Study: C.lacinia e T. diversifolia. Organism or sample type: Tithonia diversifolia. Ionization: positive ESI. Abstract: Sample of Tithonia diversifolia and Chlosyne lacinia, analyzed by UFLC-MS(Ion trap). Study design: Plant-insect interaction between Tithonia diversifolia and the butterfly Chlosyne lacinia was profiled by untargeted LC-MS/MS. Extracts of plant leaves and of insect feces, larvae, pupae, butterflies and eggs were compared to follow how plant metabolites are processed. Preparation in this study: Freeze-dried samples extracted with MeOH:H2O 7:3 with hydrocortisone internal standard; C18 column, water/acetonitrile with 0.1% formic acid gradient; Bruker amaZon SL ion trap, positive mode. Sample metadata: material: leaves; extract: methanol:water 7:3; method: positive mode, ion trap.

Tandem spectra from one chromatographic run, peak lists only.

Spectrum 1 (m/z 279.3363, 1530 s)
149.1468|31.2%
159.1485|1.2%
201.1391|17.8%
205.1227|8.8%
207.1169|2.1%
215.2419|2.4%
219.1112|100.0%
251.0545|1.1%
261.1845|1.4%

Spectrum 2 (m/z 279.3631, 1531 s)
149.1311|35.7%
201.1281|19.5%
205.0871|15.8%
215.0850|1.0%
219.1098|100.0%
222.2107|5.9%
260.3041|1.7%
261.1504|2.7%

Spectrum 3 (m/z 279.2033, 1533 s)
149.0688|41.5%
190.2111|2.8%
191.1827|3.2%
201.1268|12.6%
204.8830|4.5%
205.1826|7.4%
219.1228|100.0%
220.2733|3.7%
222.1499|3.2%
236.1167|4.1%
243.2365|4.1%
246.2419|7.0%
260.9921|2.3%
261.2183|2.6%

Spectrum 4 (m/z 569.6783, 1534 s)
187.2196|12.2%
197.2238|17.6%
199.1977|13.3%
201.2581|18.1%
215.2140|22.4%
225.2097|20.2%
243.1379|63.9%
245.1502|16.1%
261.2201|100.0%
279.1664|19.8%
283.1862|20.0%
445.3240|11.7%
463.3896|24.7%
481.3834|35.1%

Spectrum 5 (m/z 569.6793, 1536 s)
165.1755|27.5%
187.1149|32.3%
189.2235|18.5%
197.1792|49.1%
203.2490|35.5%
205.0661|19.6%
215.2157|43.3%
217.2172|26.1%
225.1936|58.7%
241.2815|23.8%
243.2032|67.4%
261.1745|100.0%
463.3652|17.3%
551.4143|22.1%

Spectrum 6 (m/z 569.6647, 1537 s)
165.1733|27.2%
173.0938|28.6%
187.1201|45.8%
199.1527|39.6%
201.1731|52.3%
207.1564|37.5%
215.1084|38.4%
225.1569|55.9%
235.1610|40.5%
243.2365|73.4%
245.1734|31.6%
261.1365|100.0%
445.3802|31.2%
463.4885|27.0%

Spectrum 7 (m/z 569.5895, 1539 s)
165.1168|25.8%
199.1750|20.8%
203.1746|30.1%
215.2115|39.3%
243.1698|100.0%
261.1517|85.5%
263.2666|31.9%
279.2098|37.9%
331.3180|21.9%
349.2112|40.3%
367.2711|23.2%
417.1911|20.5%
445.3047|22.4%
463.3838|48.4%

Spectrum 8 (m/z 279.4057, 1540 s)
149.1460|24.0%
159.1480|1.7%
201.1022|17.5%
205.1689|16.7%
219.1217|100.0%
220.2415|2.2%
235.1173|2.3%
243.1170|1.9%
261.2111|7.5%

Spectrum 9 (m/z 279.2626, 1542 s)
149.1173|31.0%
149.8357|4.7%
173.1472|1.4%
194.1481|1.9%
201.0982|23.0%
205.0928|19.4%
219.1409|100.0%
242.0235|1.9%
251.1172|1.3%

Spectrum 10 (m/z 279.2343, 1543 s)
149.1020|37.8%
151.1795|1.3%
191.2420|3.2%
201.1164|24.0%
205.1297|17.3%
219.1129|100.0%
219.2690|7.5%
243.1171|1.5%

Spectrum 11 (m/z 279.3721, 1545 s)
91.0746|3.0%
149.0975|45.2%
201.1514|8.2%
205.1611|12.8%
219.1276|100.0%
237.9615|6.1%
240.9921|4.6%
261.2362|1.5%

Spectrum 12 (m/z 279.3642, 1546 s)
149.1399|44.6%
173.2107|2.0%
201.1562|11.9%
204.7612|3.2%
205.1093|9.8%
219.1514|100.0%
234.0848|1.0%
243.0856|6.5%
261.0734|2.2%

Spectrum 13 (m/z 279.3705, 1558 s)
149.1515|63.3%
201.0318|32.3%
204.1186|5.2%
205.0847|34.7%
219.1488|100.0%
220.0544|4.5%
225.1790|2.8%
236.2732|2.0%
237.9601|1.4%
247.3046|4.5%

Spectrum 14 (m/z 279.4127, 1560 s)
149.1109|61.3%
187.1172|2.0%
191.1474|5.8%
196.1170|2.4%
201.1083|10.4%
203.1481|3.4%
204.8395|2.9%
205.1647|7.2%
219.1263|100.0%
223.1594|5.7%
243.2418|3.6%
261.2881|4.5%

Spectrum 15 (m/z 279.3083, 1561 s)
149.0755|33.2%
179.1168|5.3%
185.1481|2.2%
201.1088|26.4%
204.7732|3.4%
205.0491|10.9%
209.1169|3.5%
219.1265|100.0%
223.0859|2.7%
238.1795|2.9%
261.8358|3.6%

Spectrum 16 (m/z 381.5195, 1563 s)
157.1614|13.1%
181.1267|32.2%
187.2007|18.1%
197.1772|39.2%
201.2205|17.9%
215.2227|70.5%
225.1353|27.1%
233.2528|13.9%
243.1678|100.0%
261.1848|59.3%
275.2469|41.2%
279.1868|15.8%
293.2957|10.8%
363.3422|54.4%

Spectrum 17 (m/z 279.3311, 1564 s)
149.1275|41.1%
167.1034|3.1%
175.2107|2.9%
201.1172|12.9%
204.2420|5.2%
205.1590|11.9%
219.1434|100.0%
242.9606|1.1%
254.9918|1.1%
261.2085|3.5%

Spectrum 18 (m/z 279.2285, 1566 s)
149.1404|80.3%
167.2108|2.1%
173.1171|1.7%
190.9169|5.8%
191.1240|1.1%
201.0969|17.6%
205.0239|9.9%
205.2023|6.5%
219.1098|100.0%
238.0235|2.2%
241.8986|2.3%
243.2312|5.1%
261.2238|3.9%

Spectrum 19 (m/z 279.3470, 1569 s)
117.1485|1.3%
149.1279|53.0%
173.1175|1.6%
175.1796|1.8%
191.0855|2.7%
201.0915|12.1%
205.0455|12.6%
205.2631|1.2%
219.1350|100.0%
223.0233|2.4%
236.2422|1.6%

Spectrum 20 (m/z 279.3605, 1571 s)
149.1388|37.1%
178.1171|5.3%
190.7743|5.3%
201.1483|5.3%
205.0827|24.7%
219.1127|100.0%
220.1792|6.6%
223.1678|8.0%
261.2046|7.7%

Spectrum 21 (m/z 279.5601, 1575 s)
149.1348|29.6%
190.9953|6.3%
201.1215|28.8%
205.1786|15.0%
219.1086|100.0%
221.1022|2.0%
235.1169|2.3%
261.0966|2.4%

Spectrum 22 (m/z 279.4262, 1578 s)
149.1014|49.0%
169.1482|1.8%
194.1476|1.0%
201.0558|13.0%
205.1256|22.0%
219.1244|100.0%

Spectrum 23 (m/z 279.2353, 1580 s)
149.0902|37.6%
159.1793|3.8%
173.0231|4.0%
201.0956|26.1%
205.1695|20.9%
219.1533|100.0%
254.9918|1.7%
270.1797|1.5%

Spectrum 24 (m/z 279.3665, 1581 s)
149.0735|47.1%
201.1651|20.8%
204.8370|5.2%
205.1289|27.4%
215.1172|3.1%
219.1485|100.0%
223.1170|5.1%
233.1482|1.3%
261.1912|1.8%

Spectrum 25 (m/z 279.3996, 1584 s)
149.1537|27.7%
165.2107|2.3%
191.1803|5.4%
200.9972|4.8%
201.1955|1.3%
205.1497|11.6%
215.2102|1.9%
219.1434|100.0%
223.1166|1.5%
229.1797|2.9%
243.2419|3.0%
261.3046|1.6%

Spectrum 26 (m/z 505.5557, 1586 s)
177.0427|29.2%
195.1051|79.4%
257.3044|5.8%
275.2501|5.0%
311.3066|9.9%
312.3904|8.2%
351.3280|22.8%
352.3150|5.9%
413.2972|75.7%
413.4664|5.7%
414.2710|23.7%
431.3164|7.3%
487.3485|100.0%
488.3404|31.0%

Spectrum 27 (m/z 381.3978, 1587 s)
161.1248|10.8%
169.2022|12.7%
171.1737|12.6%
181.1960|16.5%
197.1981|22.3%
205.1702|11.5%
215.2003|42.3%
225.1673|18.0%
242.1808|11.7%
243.1516|100.0%
261.1618|53.7%
275.1853|25.8%
279.2073|17.3%
293.1441|10.8%

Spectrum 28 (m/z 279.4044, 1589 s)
149.0878|32.3%
201.1208|13.7%
205.1591|15.4%
215.1479|3.2%
219.1243|100.0%
221.1481|3.9%
223.2009|6.9%

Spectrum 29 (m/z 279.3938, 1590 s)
149.1374|37.3%
150.0843|1.3%
190.7772|5.6%
191.1797|11.1%
201.1166|1.7%
204.8137|2.1%
205.1270|14.5%
219.1350|100.0%
240.1172|3.5%

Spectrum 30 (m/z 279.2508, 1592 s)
149.1322|54.4%
163.2107|3.3%
201.1509|33.0%
204.8033|1.4%
205.1261|15.5%
219.1331|100.0%
223.1163|1.2%
242.1357|1.3%
260.2108|2.2%
261.2318|7.5%

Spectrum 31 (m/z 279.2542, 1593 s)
143.1227|5.7%
149.1216|43.9%
167.1165|2.1%
187.1171|2.5%
194.0851|1.4%
197.0546|4.1%
201.1175|26.3%
202.0856|2.6%
205.1650|16.0%
219.1272|100.0%
220.0853|1.5%
220.9921|1.3%
223.0549|2.9%
237.2103|2.8%

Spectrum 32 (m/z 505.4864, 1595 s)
177.0662|32.1%
195.0410|58.5%
311.2773|15.1%
312.3213|25.5%
351.2448|15.7%
413.2686|68.4%
414.4040|37.3%
459.3356|5.3%
487.3322|100.0%
488.2113|1.3%

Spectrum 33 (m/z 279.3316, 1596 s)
123.1482|3.6%
149.0892|73.0%
159.0232|2.5%
169.2105|2.5%
173.1957|6.2%
177.0544|5.0%
201.1153|23.6%
205.1948|20.4%
215.2384|7.0%
219.1151|100.0%
220.2730|4.0%
233.1795|2.5%
243.2419|6.2%
247.1170|4.6%

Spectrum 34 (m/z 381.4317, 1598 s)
169.2072|11.6%
173.1599|16.8%
181.1681|12.5%
187.2019|13.3%
197.1653|34.9%
199.1601|14.6%
201.2244|13.3%
205.1329|11.1%
215.1495|48.3%
225.1711|23.8%
233.2378|14.3%
243.1905|100.0%
261.1713|73.6%
293.1907|11.6%

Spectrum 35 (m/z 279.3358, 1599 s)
133.1168|6.7%
149.1277|72.3%
150.9593|1.7%
201.2124|15.1%
204.2101|1.6%
205.1366|31.2%
219.1333|100.0%
222.9603|1.6%
223.1829|4.5%

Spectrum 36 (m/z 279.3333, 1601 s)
149.1204|41.9%
199.0853|1.9%
201.1421|18.0%
205.1229|27.3%
219.0985|100.0%
237.2721|1.2%
250.9295|1.8%
261.1733|7.3%

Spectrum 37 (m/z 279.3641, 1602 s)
149.1167|39.2%
201.1442|22.8%
204.0566|2.6%
205.1269|22.8%
215.2421|2.0%
219.1499|100.0%
220.2108|1.5%
233.1502|1.2%
261.2230|8.9%

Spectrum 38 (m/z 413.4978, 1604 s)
233.2309|4.8%
247.2294|2.4%
251.2334|5.5%
265.2990|11.1%
275.2722|3.6%
279.2836|26.2%
293.3097|28.0%
303.3716|3.3%
307.3065|25.1%
321.3169|25.8%
349.3953|4.8%
359.3363|6.2%
377.4024|100.0%
395.3703|32.8%

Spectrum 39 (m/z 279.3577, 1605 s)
149.1158|62.6%
201.1014|15.7%
205.1068|15.0%
215.2734|2.3%
217.2731|1.0%
219.1585|100.0%
233.2733|4.2%
243.2342|3.1%
244.0545|3.8%
261.1810|5.0%

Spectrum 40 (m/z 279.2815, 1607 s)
149.1366|34.0%
159.1169|1.3%
174.2105|3.2%
201.1274|8.3%
205.2081|18.8%
219.1696|100.0%
233.1163|1.8%
261.1788|1.4%

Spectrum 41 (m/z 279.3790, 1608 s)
149.1161|37.1%
167.0886|3.6%
167.1870|1.2%
173.1249|9.4%
201.1937|37.6%
205.1717|17.8%
219.1054|100.0%
233.1169|3.6%
247.0231|7.4%
261.2186|3.9%

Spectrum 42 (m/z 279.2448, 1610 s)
149.1097|52.5%
167.0853|3.9%
193.9920|1.7%
201.0996|19.9%
205.0038|9.8%
205.2162|8.5%
219.1325|100.0%
223.2732|2.9%
243.1796|6.2%
256.9613|2.5%
263.3040|1.9%

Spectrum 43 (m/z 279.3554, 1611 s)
149.1146|37.9%
188.1482|3.4%
201.1088|11.9%
205.0160|10.0%
205.1949|1.8%
215.2733|5.3%
219.1385|100.0%
233.1792|1.6%
251.1794|2.0%
261.2419|2.9%

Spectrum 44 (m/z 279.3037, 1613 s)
147.1483|3.1%
149.1337|35.6%
167.0551|1.6%
201.1279|18.1%
205.0971|22.3%
219.1452|100.0%
222.0547|3.3%
223.1863|3.1%
243.1483|1.1%
262.1794|2.4%

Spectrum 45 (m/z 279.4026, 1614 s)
149.0693|20.3%
159.0544|4.1%
167.0090|4.9%
190.9653|2.2%
191.1792|1.7%
194.0232|1.8%
201.1120|20.6%
204.1481|2.2%
205.1389|20.4%
219.1315|100.0%
223.1977|1.9%
232.9919|1.4%
243.2672|4.3%

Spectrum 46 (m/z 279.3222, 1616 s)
149.1062|32.5%
157.1796|4.3%
173.1473|4.4%
189.1168|2.8%
201.1113|20.4%
205.1354|20.2%
219.1078|100.0%

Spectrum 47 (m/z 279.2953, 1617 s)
149.1098|22.3%
165.2109|1.2%
201.1122|18.2%
205.2160|17.2%
211.1483|3.2%
219.1159|100.0%
219.7548|3.2%
220.1487|2.1%
239.0848|1.2%
251.1791|3.7%

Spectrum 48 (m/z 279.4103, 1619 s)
149.1083|29.6%
167.0545|2.6%
193.9295|1.1%
201.1259|13.8%
205.1399|15.5%
219.1322|100.0%
235.2421|1.8%
237.9609|1.5%
245.2737|1.4%
261.2087|6.8%

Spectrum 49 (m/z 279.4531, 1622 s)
149.0701|36.8%
189.1480|2.5%
191.2106|1.5%
194.0861|4.0%
201.1168|14.0%
205.1366|20.4%
207.1480|3.5%
215.0544|2.2%
219.0925|100.0%
223.2733|3.3%
256.2101|1.0%
256.9608|1.6%
261.1920|1.7%

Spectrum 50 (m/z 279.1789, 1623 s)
149.0746|75.7%
164.9579|1.5%
187.1794|5.5%
191.0858|12.0%
201.1044|23.1%
204.9877|14.8%
205.1841|10.3%
219.1299|100.0%
223.2428|5.4%
233.0607|3.7%
242.0544|5.9%
261.2731|9.3%

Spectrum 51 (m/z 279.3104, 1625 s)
149.1007|22.9%
171.1482|3.1%
201.0944|8.8%
205.0746|13.3%
219.1239|100.0%
219.7796|3.4%
233.0856|3.2%

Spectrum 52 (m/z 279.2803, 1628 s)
109.1486|2.4%
149.0934|76.7%
172.2101|1.0%
189.2108|5.2%
201.1665|34.6%
204.7658|4.4%
205.0974|39.7%
211.0234|4.1%
219.1532|100.0%
221.1482|7.0%
233.2731|4.6%
237.1169|3.7%
243.2174|2.9%

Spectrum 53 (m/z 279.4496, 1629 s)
149.1042|28.7%
173.0503|1.0%
195.0857|2.1%
201.1220|16.2%
205.0515|9.9%
219.0981|100.0%
220.1299|1.5%
223.1385|3.3%
233.2730|2.0%
243.1591|3.2%
261.2114|1.8%
271.2108|2.2%

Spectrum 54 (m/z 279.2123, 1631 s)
149.0412|21.0%
201.1113|15.0%
205.0950|18.1%
211.0543|3.8%
219.1189|100.0%
251.0857|1.1%
261.1783|1.2%

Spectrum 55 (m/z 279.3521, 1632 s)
149.0685|29.0%
167.0235|3.0%
190.9667|2.5%
201.0980|14.0%
201.2272|1.4%
205.1328|27.8%
219.1431|100.0%
238.0231|2.0%
247.2735|6.1%
252.9922|1.4%
255.8359|3.4%
261.1110|5.6%

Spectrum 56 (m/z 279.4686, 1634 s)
149.1204|31.3%
201.1051|16.2%
205.1662|13.8%
219.1385|100.0%
223.0854|1.5%
225.0545|1.7%

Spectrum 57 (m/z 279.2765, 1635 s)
121.1480|2.3%
149.0999|87.5%
173.1355|8.4%
189.1474|1.3%
191.1165|2.8%
201.0630|15.9%
201.2271|3.6%
205.1520|24.6%
219.1537|100.0%
223.0547|3.1%
233.1480|2.5%
236.2417|2.3%
254.2776|2.2%
262.0542|2.7%

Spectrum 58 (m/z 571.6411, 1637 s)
179.1974|14.0%
197.2091|23.7%
199.0787|7.7%
201.2460|9.0%
203.2566|21.4%
215.1237|22.3%
217.1709|7.4%
225.1395|9.2%
227.1898|6.1%
243.1879|44.2%
261.1905|100.0%
279.2460|8.9%
351.2001|7.3%
483.4167|7.1%

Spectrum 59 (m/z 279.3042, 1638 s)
149.1222|32.4%
167.2107|1.6%
179.1171|3.4%
189.1947|4.3%
201.1722|14.7%
205.0478|20.9%
219.1215|100.0%
238.0518|1.8%
243.2557|4.4%
261.1802|3.4%

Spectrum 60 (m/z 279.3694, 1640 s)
133.1165|1.2%
149.1001|37.3%
161.1154|1.1%
173.1793|8.7%
191.0544|2.6%
201.0589|9.3%
204.2167|1.5%
205.1600|15.1%
219.0885|100.0%
222.9036|2.3%
233.1959|2.9%
243.1731|7.3%

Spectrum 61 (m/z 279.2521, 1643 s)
149.0993|38.3%
201.1310|22.7%
205.0871|20.0%
219.1243|100.0%

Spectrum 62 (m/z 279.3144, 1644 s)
149.1484|27.9%
171.1471|1.3%
173.1486|1.8%
191.2106|7.0%
201.1185|23.3%
205.1194|13.6%
219.1178|100.0%
237.2730|1.4%

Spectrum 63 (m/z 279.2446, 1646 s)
149.1585|24.3%
189.1484|2.1%
195.0858|1.8%
201.1231|42.1%
205.1251|15.7%
219.1304|100.0%
222.2740|1.3%
243.1485|1.1%
246.1796|1.1%

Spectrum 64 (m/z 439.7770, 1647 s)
259.3198|3.2%
263.2168|3.3%
267.1314|3.7%
309.2739|3.7%
310.3141|3.3%
315.3031|2.9%
323.2764|7.8%
351.3589|6.0%
365.3083|2.4%
375.4304|17.1%
385.4086|5.9%
403.3919|11.1%
421.4085|100.0%
422.3897|4.1%

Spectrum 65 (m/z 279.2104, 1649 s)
149.1065|46.0%
151.1652|3.7%
173.0530|2.0%
201.2314|1.2%
205.1812|14.3%
219.1627|100.0%
223.0851|2.4%
261.2164|6.0%

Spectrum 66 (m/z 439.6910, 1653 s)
221.1786|4.7%
248.9951|3.4%
277.3414|3.6%
309.2346|6.5%
315.3896|6.3%
323.2795|3.0%
337.3334|5.0%
347.3673|2.6%
351.3499|4.0%
357.4012|4.2%
375.4140|21.9%
385.4001|4.2%
403.4112|14.1%
421.4244|100.0%

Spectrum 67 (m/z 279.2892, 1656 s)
149.1567|59.6%
178.0548|2.1%
201.0789|24.2%
205.1484|13.0%
219.1348|100.0%
229.2422|1.8%

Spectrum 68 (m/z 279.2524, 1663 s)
149.0774|10.8%
167.1795|4.1%
173.1793|2.9%
187.0548|2.1%
201.1158|15.8%
205.0895|9.0%
219.1457|100.0%
221.2411|1.7%
222.9591|1.6%
243.1797|11.0%

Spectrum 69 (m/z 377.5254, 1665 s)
139.1625|39.6%
151.1668|15.5%
177.2058|13.3%
195.1948|28.6%
209.1543|43.8%
223.2141|74.3%
237.1770|48.0%
251.2261|55.4%
265.2404|46.4%
279.2636|80.8%
293.2715|71.4%
307.2511|100.0%
321.3312|20.6%
335.3564|12.8%

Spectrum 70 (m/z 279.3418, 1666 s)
149.1259|34.2%
173.1796|1.7%
195.0547|2.1%
201.1468|15.9%
205.1169|19.0%
215.2734|3.9%
219.1164|100.0%
223.1799|2.6%
243.2424|1.2%
261.2591|3.9%

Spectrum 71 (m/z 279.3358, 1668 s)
149.1214|36.9%
177.1792|2.2%
201.1279|18.1%
204.7739|2.0%
205.1726|20.6%
219.1212|100.0%
223.0547|3.3%
243.2745|1.6%
250.8982|2.1%
261.1170|2.7%

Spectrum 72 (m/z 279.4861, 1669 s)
129.1168|1.2%
149.1749|35.1%
201.1433|27.4%
204.9390|9.7%
205.2101|18.0%
219.1288|100.0%
223.0854|1.9%
233.1165|1.2%
237.1796|1.6%
238.0261|1.9%
243.2699|3.3%
261.2735|1.7%

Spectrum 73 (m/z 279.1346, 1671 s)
149.1371|29.0%
161.1795|4.0%
163.0857|2.4%
172.9921|2.2%
191.0233|3.3%
201.1100|8.0%
204.8067|5.2%
205.1167|20.7%
215.2107|4.5%
219.1078|100.0%
219.2337|12.2%
220.0857|2.5%
233.1795|6.3%
260.0883|2.4%

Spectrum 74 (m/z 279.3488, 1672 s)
95.1161|1.9%
140.9592|1.3%
149.1498|54.2%
159.0545|3.2%
191.0979|2.0%
201.1492|22.8%
205.1554|21.7%
219.1215|100.0%
223.1798|3.2%
233.2219|2.7%
243.1167|5.7%

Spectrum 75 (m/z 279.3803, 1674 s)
149.0773|39.3%
173.1483|2.8%
187.2104|1.2%
200.9410|7.9%
201.1616|9.1%
204.0852|2.2%
205.1386|22.5%
219.1347|100.0%
223.1168|9.2%
238.2419|7.2%
261.2057|2.9%

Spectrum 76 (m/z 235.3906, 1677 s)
117.1411|3.0%
129.0086|2.4%
133.1686|100.0%
157.1784|30.4%
161.0688|52.1%
163.1777|6.1%
179.1781|9.5%
189.1327|51.6%
199.1620|13.9%
217.2695|60.0%

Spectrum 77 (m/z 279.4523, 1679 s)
149.1906|31.2%
167.1633|2.1%
191.1852|2.3%
201.1040|21.2%
205.0977|19.2%
219.0928|100.0%
220.1305|1.3%
223.1483|1.1%
233.1008|2.3%
261.1198|2.7%

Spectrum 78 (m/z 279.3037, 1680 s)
149.0196|12.9%
149.1531|3.7%
180.1794|1.2%
201.1180|23.9%
204.9156|8.4%
205.1487|2.8%
219.1220|100.0%
263.2731|3.0%

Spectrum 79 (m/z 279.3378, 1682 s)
149.1290|33.7%
173.0534|1.1%
201.1139|23.2%
205.1060|32.1%
219.1171|100.0%
243.1160|4.4%
247.2731|1.4%
251.1795|1.3%
260.1800|1.7%
261.1795|1.9%

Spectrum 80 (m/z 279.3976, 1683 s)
149.1084|26.9%
201.1047|17.1%
205.0584|15.8%
205.2262|6.4%
219.1490|100.0%
223.1789|2.6%
232.9921|1.3%
234.1167|2.0%
237.9297|2.2%

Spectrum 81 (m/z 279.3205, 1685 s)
149.1318|36.5%
167.1169|3.1%
171.1483|4.6%
173.1477|1.3%
191.1483|4.3%
201.1039|16.1%
205.1714|21.1%
219.1404|100.0%
223.2753|2.1%
234.2419|6.0%
243.0232|1.7%
251.0545|3.8%
261.3054|1.4%

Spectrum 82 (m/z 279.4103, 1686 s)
149.0914|32.6%
191.1793|1.4%
192.1477|1.3%
201.0807|21.6%
205.1445|12.9%
219.0808|100.0%

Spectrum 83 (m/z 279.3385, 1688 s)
149.1066|44.7%
194.1166|2.4%
201.1449|33.4%
205.2089|15.9%
211.0235|2.8%
219.1661|100.0%
243.2697|1.7%
261.2248|7.0%

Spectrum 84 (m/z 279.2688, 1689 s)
149.1032|53.6%
167.0632|3.0%
196.2110|2.5%
201.1162|13.7%
205.1266|32.9%
219.1488|100.0%
223.1530|5.5%
242.9919|1.7%
251.1792|1.5%

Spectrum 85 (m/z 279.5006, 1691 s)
127.9610|1.1%
149.1106|26.2%
167.0860|1.6%
187.1484|1.5%
195.0856|1.3%
197.1794|3.2%
201.0662|10.3%
202.2106|2.5%
205.0720|6.1%
219.1302|100.0%
220.0854|1.0%
243.2731|1.1%
261.0857|2.3%

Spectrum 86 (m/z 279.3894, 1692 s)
149.1423|43.2%
171.2109|2.0%
173.0232|2.2%
191.0232|6.2%
201.1470|26.6%
205.0806|16.1%
219.1282|100.0%
238.8043|3.5%
243.1799|1.5%
262.1174|2.5%

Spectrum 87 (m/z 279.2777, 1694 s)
128.1481|1.3%
141.0542|1.0%
149.1237|29.8%
191.2420|2.2%
193.1796|1.4%
201.0403|7.6%
205.1039|15.4%
207.2430|2.4%
219.1402|100.0%
223.2370|3.5%
233.0858|2.1%
243.2733|1.6%
255.1795|3.7%

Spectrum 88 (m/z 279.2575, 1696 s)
149.1479|26.2%
196.1788|1.2%
201.1421|11.1%
205.0470|29.6%
205.2170|8.1%
218.2420|1.2%
219.1373|100.0%
221.1790|3.4%
223.1548|7.0%
243.1168|3.4%
257.2106|5.3%
263.1478|1.3%
271.2815|2.4%

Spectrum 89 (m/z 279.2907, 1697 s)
149.1558|45.7%
163.1796|2.4%
201.1081|10.2%
205.0985|16.8%
219.1008|100.0%
223.1783|1.4%
261.2311|7.7%

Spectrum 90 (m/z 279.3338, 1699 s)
149.1138|49.2%
167.0988|8.0%
183.0546|2.0%
201.0627|19.9%
204.7798|1.2%
205.1266|43.2%
219.1229|100.0%
223.1181|11.5%
261.1482|1.5%

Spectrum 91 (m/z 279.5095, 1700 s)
149.0791|31.0%
167.0545|1.4%
183.1794|1.1%
201.1803|4.1%
205.1545|13.3%
215.1716|1.2%
219.1335|100.0%
223.2004|3.8%
